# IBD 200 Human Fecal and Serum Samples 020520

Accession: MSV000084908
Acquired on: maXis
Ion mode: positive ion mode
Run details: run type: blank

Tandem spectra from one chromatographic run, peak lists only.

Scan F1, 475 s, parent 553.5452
very strong (70-100%) at m/z 283.265; 550.634.
strong (30-70%) at m/z 551.640.
medium (10-30%) at m/z 269.286; 553.538; 551.365; 270.278; 83.085; 284.296; 184.076; 551.416; 266.282; 77.006; 109.104; 131.088; 95.017; 551.515; 121.104.

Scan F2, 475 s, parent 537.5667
very strong (70-100%) at m/z 269.286.
strong (30-70%) at m/z 111.118; 535.415; 83.087; 368.286; 97.103; 359.280; 368.787; 350.276; 270.292; 215.131; 523.420.
medium (10-30%) at m/z 137.009; 85.102; 69.071; 77.007; 104.107; 256.265.

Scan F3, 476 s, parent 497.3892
very strong (70-100%) at m/z 121.015; 137.010; 339.231.
strong (30-70%) at m/z 153.005; 171.016.
medium (10-30%) at m/z 122.016; 194.995; 391.305; 83.087; 123.013; 205.110; 95.086; 97.103; 399.203.
weak (0-10%) at m/z 125.136; 139.008; 155.022; 179.001.

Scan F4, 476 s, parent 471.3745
very strong (70-100%) at m/z 137.010.
strong (30-70%) at m/z 153.005; 121.015.
medium (10-30%) at m/z 171.015; 221.104; 119.000; 239.116; 138.011; 155.020; 471.369.
weak (0-10%) at m/z 134.994; 203.096; 139.008; 469.358; 469.310; 223.122; 173.012; 109.101.

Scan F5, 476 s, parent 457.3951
very strong (70-100%) at m/z 121.015; 137.011.
strong (30-70%) at m/z 153.004.
medium (10-30%) at m/z 171.017; 455.300; 155.021; 122.014; 138.011; 119.000.
weak (0-10%) at m/z 123.011; 104.983; 154.003; 139.011; 172.015; 440.302; 441.313; 205.110; 439.302.

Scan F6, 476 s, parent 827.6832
very strong (70-100%) at m/z 184.075.
strong (30-70%) at m/z 497.384.
medium (10-30%) at m/z 498.386.
weak (0-10%) at m/z 499.384; 133.087; 185.079; 767.450; 117.092.

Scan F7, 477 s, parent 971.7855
very strong (70-100%) at m/z 497.384.
strong (30-70%) at m/z 498.388.
medium (10-30%) at m/z 499.386.
weak (0-10%) at m/z 643.591; 500.384; 496.359; 511.361.

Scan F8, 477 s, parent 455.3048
very strong (70-100%) at m/z 121.015; 137.010.
strong (30-70%) at m/z 153.004; 455.301.
medium (10-30%) at m/z 171.016; 118.999; 453.287; 205.110; 122.016; 155.020.
weak (0-10%) at m/z 138.010; 223.121; 175.062; 139.025; 122.995; 123.009; 191.059; 440.307.

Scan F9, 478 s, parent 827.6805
very strong (70-100%) at m/z 184.075; 497.384.
medium (10-30%) at m/z 498.387; 499.383.
weak (0-10%) at m/z 185.079; 767.451; 117.092; 89.061; 814.556; 824.582; 133.087; 825.609.

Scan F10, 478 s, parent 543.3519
very strong (70-100%) at m/z 541.329.
strong (30-70%) at m/z 541.422.
medium (10-30%) at m/z 137.011; 523.411; 540.404; 252.269; 211.131; 305.251; 153.004; 540.357.
weak (0-10%) at m/z 171.016; 261.100; 109.104; 155.000; 525.345; 215.055; 270.281; 223.097.

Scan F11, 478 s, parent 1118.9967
very strong (70-100%) at m/z 475.403; 643.588.
strong (30-70%) at m/z 644.591; 769.679; 476.402.
medium (10-30%) at m/z 457.391; 625.578; 496.362; 770.682; 645.590; 477.405; 458.392; 1116.831; 1081.979; 497.369.
weak (0-10%) at m/z 626.584; 938.877; 646.594.

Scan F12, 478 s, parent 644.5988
very strong (70-100%) at m/z 121.015.
strong (30-70%) at m/z 137.009; 391.308.
medium (10-30%) at m/z 153.006; 373.298; 392.312; 171.016; 122.015; 644.591; 184.075; 625.580.
weak (0-10%) at m/z 374.300; 155.020; 138.010; 641.431; 123.012; 393.307; 642.443.

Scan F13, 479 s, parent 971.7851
very strong (70-100%) at m/z 497.384.
strong (30-70%) at m/z 498.385.
medium (10-30%) at m/z 499.385.
weak (0-10%) at m/z 500.385; 643.590; 511.363.

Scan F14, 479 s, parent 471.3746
very strong (70-100%) at m/z 137.010.
strong (30-70%) at m/z 121.015; 153.005; 171.017.
medium (10-30%) at m/z 155.020; 138.010; 119.000; 239.114; 471.368; 221.102.
weak (0-10%) at m/z 203.096; 205.109; 154.006; 469.377; 223.122; 134.993; 469.323; 139.005.

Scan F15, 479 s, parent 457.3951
very strong (70-100%) at m/z 121.014.
strong (30-70%) at m/z 137.010; 153.006.
medium (10-30%) at m/z 455.299; 171.015; 122.015; 155.021; 118.999.
weak (0-10%) at m/z 205.108; 123.011; 138.008; 139.013; 189.079; 134.995; 172.017; 122.995; 224.120; 439.309.

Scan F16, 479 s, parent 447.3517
very strong (70-100%) at m/z 447.349.
strong (30-70%) at m/z 223.099.
medium (10-30%) at m/z 195.066; 251.130; 209.083; 237.114; 184.074; 265.144; 181.051; 279.164.
weak (0-10%) at m/z 445.328; 445.366; 179.004; 321.204; 307.192; 194.999; 252.130; 293.174.

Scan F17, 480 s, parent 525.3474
very strong (70-100%) at m/z 525.342.
weak (0-10%) at m/z 507.421; 508.421; 509.397; 523.327; 522.603; 137.010; 523.369; 509.351; 510.354; 83.087; 269.285; 111.118; 95.088; 283.266; 69.048; 221.104; 507.357.

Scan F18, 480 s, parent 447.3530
very strong (70-100%) at m/z 447.349.
strong (30-70%) at m/z 195.067; 237.114.
medium (10-30%) at m/z 251.129; 209.082; 223.100; 181.051; 265.146.
weak (0-10%) at m/z 179.004; 293.176; 307.192; 445.329; 445.365; 184.074; 194.997; 149.047; 183.067; 252.134.

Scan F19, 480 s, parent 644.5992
very strong (70-100%) at m/z 121.015; 391.308.
strong (30-70%) at m/z 137.010; 373.297; 153.005; 392.310.
medium (10-30%) at m/z 644.594; 184.075; 625.580; 171.016; 641.437; 122.015; 393.307; 155.020; 374.302.
weak (0-10%) at m/z 642.445; 626.587; 333.278.

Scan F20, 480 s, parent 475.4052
very strong (70-100%) at m/z 121.015; 137.010.
strong (30-70%) at m/z 153.005.
medium (10-30%) at m/z 171.016; 155.021; 138.010; 122.015; 205.109; 139.008; 118.999.
weak (0-10%) at m/z 123.012; 154.007; 473.363; 221.104; 155.003; 473.321; 223.121; 391.301.

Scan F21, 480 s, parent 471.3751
very strong (70-100%) at m/z 137.010.
strong (30-70%) at m/z 153.005; 121.014; 171.016.
medium (10-30%) at m/z 118.999; 221.104; 239.116; 155.021; 138.009.
weak (0-10%) at m/z 134.994; 139.007; 469.362; 154.005; 469.322; 468.363; 207.086; 83.088; 203.096.

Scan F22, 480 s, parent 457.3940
very strong (70-100%) at m/z 121.015; 137.010.
strong (30-70%) at m/z 153.005.
medium (10-30%) at m/z 171.017; 118.999; 155.020; 122.016; 455.302.
weak (0-10%) at m/z 437.337; 184.075; 138.007; 205.111; 139.007; 123.013; 439.317; 104.984; 154.004; 440.312.

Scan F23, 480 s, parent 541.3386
very strong (70-100%) at m/z 541.331.
strong (30-70%) at m/z 539.391.
medium (10-30%) at m/z 539.322; 77.006; 523.410; 95.086; 539.435; 83.086; 270.284; 269.288; 97.103; 239.115.
weak (0-10%) at m/z 211.130; 264.268; 385.226; 111.118; 99.062; 305.247.

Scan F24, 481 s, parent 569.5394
very strong (70-100%) at m/z 569.535.
strong (30-70%) at m/z 305.248.
medium (10-30%) at m/z 551.526; 552.530; 284.295; 567.397; 113.079; 567.353; 77.005; 266.290; 184.075; 331.306; 283.267; 313.295; 117.075.
weak (0-10%) at m/z 506.356; 101.042; 303.232.

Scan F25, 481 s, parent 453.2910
very strong (70-100%) at m/z 121.015.
strong (30-70%) at m/z 137.010; 153.005; 437.340.
medium (10-30%) at m/z 453.285; 118.998; 171.015; 184.079; 438.350; 155.020; 439.313.
weak (0-10%) at m/z 86.098; 95.089; 440.321; 221.110; 205.111; 123.118; 341.244.

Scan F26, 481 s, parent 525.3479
very strong (70-100%) at m/z 525.343.
weak (0-10%) at m/z 507.420; 523.332; 508.425; 184.075; 137.010; 77.007; 83.088; 269.287; 509.345; 523.601; 509.402; 255.267; 109.103; 271.133; 97.102; 111.116; 510.353.

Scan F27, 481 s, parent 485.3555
very strong (70-100%) at m/z 153.004; 137.010.
strong (30-70%) at m/z 171.016; 467.338.
medium (10-30%) at m/z 221.106; 239.115; 323.243; 119.000; 468.344; 95.087; 154.005; 121.015.
weak (0-10%) at m/z 139.007; 203.094; 83.087; 109.101; 134.992; 155.020.

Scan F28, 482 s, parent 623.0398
very strong (70-100%) at m/z 623.036; 184.076.
strong (30-70%) at m/z 540.008; 121.015; 137.010.
medium (10-30%) at m/z 477.993; 391.309; 153.005; 558.020.
weak (0-10%) at m/z 373.300; 393.969; 415.978; 171.016; 475.995; 331.958; 455.991; 621.441; 122.015.

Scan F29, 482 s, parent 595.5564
very strong (70-100%) at m/z 184.075.
strong (30-70%) at m/z 595.549; 325.259; 577.539.
medium (10-30%) at m/z 343.269; 579.551; 593.416; 578.542; 592.475; 147.048; 117.038; 113.081; 265.254.
weak (0-10%) at m/z 331.305; 101.061; 305.246; 109.103; 580.552.

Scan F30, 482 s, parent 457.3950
very strong (70-100%) at m/z 121.015.
strong (30-70%) at m/z 137.010; 153.005.
medium (10-30%) at m/z 437.340; 171.015; 119.000; 155.021; 122.016; 455.342; 438.341; 138.011.
weak (0-10%) at m/z 123.012; 455.297; 439.317; 104.984; 154.005; 205.110; 151.028.

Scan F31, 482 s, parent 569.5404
very strong (70-100%) at m/z 569.533.
strong (30-70%) at m/z 305.248; 551.525.
medium (10-30%) at m/z 567.369; 284.296; 552.528; 331.302; 283.268; 95.086; 266.288.
weak (0-10%) at m/z 99.064; 184.076; 317.253; 113.078; 117.073; 315.273; 77.007; 302.315.

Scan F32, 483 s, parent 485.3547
very strong (70-100%) at m/z 137.010; 153.005.
strong (30-70%) at m/z 467.342; 171.016; 239.115.
medium (10-30%) at m/z 221.105; 323.245; 155.021; 118.999; 138.009; 468.343; 469.355; 121.015; 95.086; 109.102; 222.104; 324.249; 483.335.

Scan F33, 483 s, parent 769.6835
very strong (70-100%) at m/z 769.675.
strong (30-70%) at m/z 184.076.
medium (10-30%) at m/z 179.003; 89.061; 194.996.
weak (0-10%) at m/z 117.092; 133.087; 175.135; 213.009; 210.994; 229.004; 435.277; 177.115; 767.492; 101.062; 281.105; 164.986; 395.298.

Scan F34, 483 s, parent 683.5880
very strong (70-100%) at m/z 353.288.
medium (10-30%) at m/z 354.290; 184.076; 359.286; 350.281; 407.303.
weak (0-10%) at m/z 137.010; 359.783; 368.288; 391.310; 121.015; 627.366; 643.593; 355.291; 117.092; 133.089; 89.061; 503.375.

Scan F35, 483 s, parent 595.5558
very strong (70-100%) at m/z 184.076; 595.550.
strong (30-70%) at m/z 577.540; 343.268; 325.257; 579.553.
medium (10-30%) at m/z 578.544; 593.405; 344.267; 147.050; 580.558; 593.442; 506.357; 592.415.
weak (0-10%) at m/z 313.294; 331.308; 326.263; 95.088.

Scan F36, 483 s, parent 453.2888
very strong (70-100%) at m/z 121.014; 437.342.
strong (30-70%) at m/z 137.010; 453.285.
medium (10-30%) at m/z 438.345; 153.006; 171.015; 184.074; 439.324; 155.022.
weak (0-10%) at m/z 440.326; 201.056; 138.991; 122.996; 151.025; 104.983; 120.978; 97.101.

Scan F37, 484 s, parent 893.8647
very strong (70-100%) at m/z 184.076.
strong (30-70%) at m/z 643.592; 644.596; 419.316; 391.308.
medium (10-30%) at m/z 511.364; 417.299; 891.836; 625.585; 417.340; 891.590; 419.352; 407.308; 373.300; 421.330; 420.321; 133.088; 893.853.

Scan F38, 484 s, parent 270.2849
very strong (70-100%) at m/z 270.282.
strong (30-70%) at m/z 74.061.
weak (0-10%) at m/z 228.269; 69.070; 71.085; 229.272; 95.086; 97.103; 83.088; 79.056.

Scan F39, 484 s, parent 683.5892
very strong (70-100%) at m/z 353.286.
medium (10-30%) at m/z 354.289; 359.283; 184.076.
weak (0-10%) at m/z 391.310; 359.785; 133.087; 350.278; 368.289; 137.010; 407.302; 643.594; 121.015; 355.284; 153.005; 627.365; 368.790; 503.378.

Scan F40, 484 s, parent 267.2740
very strong (70-100%) at m/z 74.061.
strong (30-70%) at m/z 69.072; 95.087; 228.273; 81.071; 97.066.
medium (10-30%) at m/z 233.088; 194.134; 83.086; 100.975; 93.070; 109.100; 116.969; 79.054; 111.082; 181.110; 207.067.

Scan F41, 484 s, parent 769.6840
very strong (70-100%) at m/z 769.676.
strong (30-70%) at m/z 184.076.
medium (10-30%) at m/z 179.002.
weak (0-10%) at m/z 194.997; 213.007; 449.299; 89.061; 197.013; 133.087; 437.271; 435.280; 117.090; 177.116; 263.096; 115.076; 210.989; 441.300; 144.080.

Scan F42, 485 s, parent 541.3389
very strong (70-100%) at m/z 541.335.
strong (30-70%) at m/z 539.392; 539.321.
medium (10-30%) at m/z 270.284; 523.407; 538.378; 77.007; 137.011; 211.126; 252.271; 83.086; 184.074; 269.286; 525.422; 97.103; 153.006; 313.296; 113.077.

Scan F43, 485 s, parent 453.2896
very strong (70-100%) at m/z 137.010; 121.015; 437.337.
strong (30-70%) at m/z 171.014; 153.005; 453.286; 438.342.
medium (10-30%) at m/z 119.000; 439.321; 201.052; 81.072; 155.019; 97.103; 323.229; 211.065.
weak (0-10%) at m/z 104.985; 179.003; 139.026.

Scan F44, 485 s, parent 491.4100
very strong (70-100%) at m/z 489.359; 489.393.
strong (30-70%) at m/z 239.115; 221.105; 475.401; 205.109; 240.115; 489.279; 488.378; 471.342; 137.010; 223.100.
medium (10-30%) at m/z 153.006; 223.119; 457.383; 326.259; 121.015; 171.015.

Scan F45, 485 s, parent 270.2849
very strong (70-100%) at m/z 270.281.
strong (30-70%) at m/z 74.062.
medium (10-30%) at m/z 228.271.
weak (0-10%) at m/z 83.087; 97.104; 102.093; 121.105; 95.086; 71.088; 100.972; 109.101.

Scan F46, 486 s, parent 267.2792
very strong (70-100%) at m/z 81.071; 95.086.
strong (30-70%) at m/z 74.061; 83.086; 228.274; 67.056; 100.974.
medium (10-30%) at m/z 194.136; 97.067; 98.103; 109.101; 131.087; 213.063; 88.017; 226.256; 265.259.

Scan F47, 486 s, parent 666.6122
very strong (70-100%) at m/z 184.075.
strong (30-70%) at m/z 391.308; 121.015; 137.010; 643.592.
medium (10-30%) at m/z 153.005; 373.300; 664.449; 171.016; 392.309; 644.593; 117.094; 123.010; 625.577; 393.303; 333.277; 663.440; 133.086.

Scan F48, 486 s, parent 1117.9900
very strong (70-100%) at m/z 643.592; 475.403.
strong (30-70%) at m/z 644.593; 476.405; 769.675.
medium (10-30%) at m/z 770.679; 625.581; 457.392; 645.590; 496.359; 477.406; 458.395.
weak (0-10%) at m/z 626.580; 1114.885; 497.364; 1115.897; 938.867; 771.683.

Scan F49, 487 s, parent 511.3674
very strong (70-100%) at m/z 511.362.
weak (0-10%) at m/z 509.350; 241.255; 153.003; 269.286; 137.008; 359.282; 97.103; 69.073; 83.087; 139.148; 95.086; 268.269; 495.381; 85.102; 239.112; 233.229; 350.278.

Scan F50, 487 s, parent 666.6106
very strong (70-100%) at m/z 184.075; 121.015; 391.308.
strong (30-70%) at m/z 137.010; 643.588; 153.005; 373.298; 171.016.
medium (10-30%) at m/z 392.310; 393.307; 664.459; 644.594; 625.582; 89.061; 122.016; 374.304; 123.011; 333.278.

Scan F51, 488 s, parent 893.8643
very strong (70-100%) at m/z 643.591.
strong (30-70%) at m/z 184.076; 644.594; 391.310.
medium (10-30%) at m/z 417.336; 625.581; 511.361; 626.580; 417.305; 419.314; 891.834; 497.383; 513.374; 421.331; 645.592; 373.296; 527.357; 117.090.

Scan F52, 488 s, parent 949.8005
very strong (70-100%) at m/z 475.401.
strong (30-70%) at m/z 457.393; 476.406.
medium (10-30%) at m/z 601.485; 477.401; 511.358; 619.547; 458.396.
weak (0-10%) at m/z 184.075; 769.682; 620.544; 473.367; 473.298; 475.328; 496.360; 525.342; 497.386; 770.674.

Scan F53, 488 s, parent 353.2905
very strong (70-100%) at m/z 99.064; 61.011.
strong (30-70%) at m/z 113.079; 97.048; 85.048; 101.044; 75.027.
medium (10-30%) at m/z 117.075; 77.007; 115.057; 111.064; 100.064; 71.086; 95.087; 114.082; 131.088; 147.083.
weak (0-10%) at m/z 59.032.

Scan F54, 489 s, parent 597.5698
very strong (70-100%) at m/z 597.565; 595.550.
strong (30-70%) at m/z 577.539.
medium (10-30%) at m/z 578.545; 579.553; 595.384; 343.270; 595.418; 99.064; 184.075.
weak (0-10%) at m/z 109.102; 121.103; 580.556; 247.244; 594.410; 325.259; 313.296; 117.090.

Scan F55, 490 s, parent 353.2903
very strong (70-100%) at m/z 61.012.
strong (30-70%) at m/z 101.043; 99.064; 113.079; 85.047; 75.027; 97.048; 77.006; 111.063.
medium (10-30%) at m/z 117.076; 115.059; 95.086; 129.075; 86.050; 131.090.
weak (0-10%) at m/z 89.043; 81.071; 73.048.

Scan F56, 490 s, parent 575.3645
very strong (70-100%) at m/z 339.231.
strong (30-70%) at m/z 269.152.
medium (10-30%) at m/z 340.233; 575.358; 573.441; 305.247; 270.157.
weak (0-10%) at m/z 341.231; 572.437; 572.397; 333.252; 573.320; 184.074; 572.533; 253.023; 123.043; 255.009; 239.005.

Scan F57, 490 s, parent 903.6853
very strong (70-100%) at m/z 497.384.
strong (30-70%) at m/z 429.289; 498.387.
medium (10-30%) at m/z 184.076; 430.291; 431.316; 511.363; 499.384; 512.364; 433.330.
weak (0-10%) at m/z 889.828; 525.345; 513.380; 891.849; 900.635; 117.092; 428.312; 901.629.

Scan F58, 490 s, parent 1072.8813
very strong (70-100%) at m/z 1072.871; 496.361.
medium (10-30%) at m/z 497.364; 525.342.
weak (0-10%) at m/z 665.570; 597.416; 527.351; 184.076; 498.365; 595.419; 600.407; 1070.631; 1068.618; 593.525; 262.198; 599.431; 1070.841; 511.355.

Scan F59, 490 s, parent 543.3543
very strong (70-100%) at m/z 541.333; 541.381.
strong (30-70%) at m/z 540.395.
medium (10-30%) at m/z 252.271; 540.452; 184.078; 523.409; 211.131; 540.330; 113.072; 343.143; 270.285; 457.258; 147.118; 77.005; 221.108.
weak (0-10%) at m/z 253.272; 305.240.

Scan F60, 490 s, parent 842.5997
very strong (70-100%) at m/z 184.075.
medium (10-30%) at m/z 369.282; 497.384.
weak (0-10%) at m/z 185.079; 783.519; 498.391; 840.568; 350.279; 370.283; 359.786; 839.595; 515.426; 89.062; 659.531; 368.291; 359.284; 657.511; 784.519.
